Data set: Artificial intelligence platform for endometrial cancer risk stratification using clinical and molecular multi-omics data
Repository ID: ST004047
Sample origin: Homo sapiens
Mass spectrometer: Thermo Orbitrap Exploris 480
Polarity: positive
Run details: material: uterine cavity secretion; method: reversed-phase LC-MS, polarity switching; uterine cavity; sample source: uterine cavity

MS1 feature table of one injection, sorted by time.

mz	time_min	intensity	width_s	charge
597.328	3.48	8.0e5	5	2
207.110	3.49	3.1e6	4	-
185.129	3.49	2.7e6	4	-
275.111	3.49	2.7e6	3	-
626.334	3.49	1.7e6	4	2
319.136	3.49	1.5e6	5	-
220.118	3.49	1.5e6	3	-
590.815	3.49	8.0e5	4	2
417.891	3.50	3.9e6	4	3
366.072	3.50	2.3e6	6	-
330.060	3.50	2.0e6	3	-
392.149	3.50	1.4e6	4	-
318.689	3.50	1.3e6	4	2
382.044	3.50	1.3e6	7	-
350.095	3.50	1.3e6	5	1
306.102	3.50	9.8e5	4	-
176.074	3.52	6.0e6	8	1
621.856	3.52	4.0e6	4	2
86.060	3.52	2.2e6	7	-
555.793	3.52	1.7e6	4	2
85.028	3.52	1.6e6	5	-
182.079	3.52	1.5e6	6	-
527.799	3.52	9.7e5	3	2
198.110	3.52	9.7e5	9	-
120.081	3.52	9.2e5	14	-
438.586	3.53	4.4e6	3	3
657.375	3.53	3.6e6	4	2
414.907	3.53	3.5e6	3	3
476.759	3.53	2.1e6	3	2
268.152	3.53	1.9e6	7	-
440.748	3.53	1.7e6	4	2
159.047	3.53	1.3e6	7	-
187.097	3.53	1.2e6	6	-
248.186	3.53	8.1e5	3	-
172.006	3.54	3.3e6	6	-
232.191	3.54	2.6e6	7	1
395.900	3.54	2.2e6	3	3
85.028	3.54	1.6e6	3	-
593.346	3.55	2.0e6	3	2
256.640	3.55	8.6e5	4	-
195.113	3.56	2.1e6	5	1
277.105	3.57	4.4e6	3	1
445.139	3.57	3.6e6	5	1
340.143	3.57	1.8e6	4	-
89.060	3.57	1.5e6	5	-
362.125	3.57	1.4e6	4	-
467.121	3.57	8.8e5	5	-
750.407	3.57	8.0e5	3	-
496.276	3.58	4.7e6	3	3
133.086	3.58	2.0e6	4	-
743.910	3.58	1.8e6	3	2
372.459	3.58	1.2e6	3	-
372.709	3.58	1.0e6	3	-
422.743	3.59	8.5e5	3	-
321.152	3.60	6.0e6	4	1
450.914	3.60	3.4e6	3	3
303.142	3.60	1.3e6	4	-
675.868	3.60	1.2e6	4	2
316.197	3.60	1.0e6	4	-
263.149	3.60	8.7e5	5	-
457.206	3.60	8.7e5	3	-
563.828	3.60	8.2e5	4	2
277.213	3.62	3.7e6	4	1
437.262	3.62	2.7e6	4	2
527.786	3.62	1.6e6	3	2
672.353	3.63	1.0e6	3	2
448.571	3.63	1.0e6	3	3
628.349	3.64	1.5e6	5	2
309.174	3.64	8.2e5	3	1
705.031	3.65	9.9e6	5	3
250.202	3.65	9.8e6	4	1
118.123	3.65	4.1e6	23	-
529.276	3.65	2.7e6	5	-
529.025	3.65	2.3e6	5	2
261.145	3.65	2.0e6	5	-
670.016	3.65	8.5e5	5	3
231.120	3.65	8.2e5	7	-
272.184	3.66	1.6e6	5	-
712.358	3.66	1.5e6	4	3
294.228	3.66	1.4e6	5	-
636.085	3.66	9.6e5	7	1
403.887	3.67	7.5e6	4	3
616.318	3.67	6.6e6	3	2
250.094	3.67	4.6e6	5	1
319.137	3.67	2.2e6	4	-
601.319	3.67	1.9e6	3	1
627.308	3.67	1.7e6	3	2
624.301	3.67	1.6e6	3	2
708.360	3.67	1.6e6	5	-
363.163	3.67	1.5e6	4	-
655.852	3.67	1.4e6	4	2
397.885	3.67	1.3e6	4	3
546.788	3.67	9.4e5	4	2
297.154	3.67	9.1e5	3	-
358.207	3.67	8.9e5	3	-
632.286	3.67	8.0e5	3	2
384.169	3.68	2.5e6	3	-
708.109	3.68	1.5e6	3	2
406.151	3.68	1.4e6	3	-
612.335	3.68	1.3e6	3	2
243.084	3.68	9.3e5	3	-
344.059	3.69	3.2e6	58	-
376.701	3.69	8.0e5	5	-
286.126	3.70	1.1e7	4	1
522.290	3.70	8.5e6	4	2
264.145	3.70	4.6e6	3	1
365.178	3.70	3.6e6	5	1
281.171	3.70	1.9e6	3	-
691.370	3.70	1.5e6	4	2
302.100	3.70	1.1e6	3	-
533.281	3.70	8.4e5	4	2
300.202	3.71	8.9e6	4	1
321.131	3.71	5.3e6	4	1
360.223	3.71	2.3e6	5	1
662.859	3.71	1.8e6	3	2
790.731	3.71	1.1e6	7	3
133.086	3.71	1.1e6	4	-
177.112	3.71	1.0e6	4	-
347.168	3.71	8.5e5	4	-
449.748	3.73	9.8e5	3	-
378.208	3.74	1.6e6	11	-
282.120	3.74	1.4e6	7	-
593.300	3.74	1.2e6	5	2
593.551	3.74	1.1e6	5	-
351.700	3.74	9.6e5	4	-
534.743	3.74	8.6e5	7	2
235.175	3.75	1.2e6	3	-
136.073	3.75	1.1e6	5	-
824.416	3.75	8.5e5	6	3
262.202	3.75	8.1e5	4	-
244.181	3.76	2.9e6	3	2
298.186	3.76	9.6e5	4	-
303.142	3.76	9.6e5	4	-
422.241	3.76	8.5e5	3	-
412.711	3.77	2.8e6	4	2
562.318	3.77	1.9e6	3	3
686.354	3.77	1.4e6	4	2
295.129	3.77	1.1e6	4	-
269.127	3.78	1.3e7	5	1
901.110	3.78	6.0e6	5	3
676.335	3.78	5.8e6	5	2
676.085	3.78	4.3e6	5	2
428.195	3.78	3.9e6	4	1
146.060	3.78	3.8e6	4	-
515.263	3.78	2.6e6	3	-
112.076	3.78	1.8e6	4	-
450.177	3.78	1.5e6	5	-
908.437	3.78	1.5e6	5	3
170.060	3.78	1.4e6	5	-
144.081	3.78	9.7e5	5	-
210.053	3.78	8.3e5	4	-
118.123	3.79	4.3e6	3	-
331.165	3.79	2.6e6	5	1
285.100	3.79	2.4e6	5	1
363.163	3.80	1.6e6	3	1
344.693	3.80	1.6e6	4	2
166.086	3.80	1.5e6	3	-
570.261	3.80	1.1e6	3	2
358.207	3.80	1.1e6	3	-
402.234	3.80	9.4e5	4	-
525.679	3.80	8.8e5	5	-
98.975	3.81	8.9e6	20	1
612.335	3.81	6.7e6	3	2
244.199	3.81	4.6e6	3	2
404.249	3.81	4.1e6	4	1
409.204	3.81	3.9e6	4	1
322.077	3.81	1.9e6	54	-
280.155	3.81	1.8e6	3	-
258.170	3.81	1.3e6	7	-
408.559	3.81	1.3e6	3	3
656.848	3.81	1.0e6	3	-
487.389	3.82	3.4e6	3	1
365.157	3.84	5.4e6	4	1
315.134	3.85	2.2e6	6	1
695.358	3.85	1.4e6	4	2
463.909	3.85	1.1e6	3	3
175.034	3.86	3.6e6	7	1
275.147	3.86	1.1e6	6	-
330.152	3.87	1.4e7	3	1
325.197	3.87	7.0e6	3	1
308.170	3.87	5.8e6	3	1
472.221	3.87	4.6e6	3	1
209.126	3.87	2.3e6	5	-
997.105	3.87	1.6e6	3	-
830.755	3.87	1.6e6	5	-
346.126	3.87	1.6e6	3	-
712.505	3.87	1.6e6	3	-
494.203	3.87	1.5e6	3	1
830.922	3.87	1.2e6	4	-
712.219	3.87	1.1e6	7	-
997.306	3.87	1.0e6	4	-
831.089	3.87	9.3e5	7	-
623.569	3.87	9.1e5	3	-
362.151	3.88	2.9e6	4	1
996.705	3.88	1.9e6	5	-
623.318	3.88	1.6e6	3	-
712.363	3.88	1.5e6	6	-
623.193	3.88	1.3e6	3	2
996.504	3.88	1.2e6	5	-
996.905	3.88	1.1e6	5	-
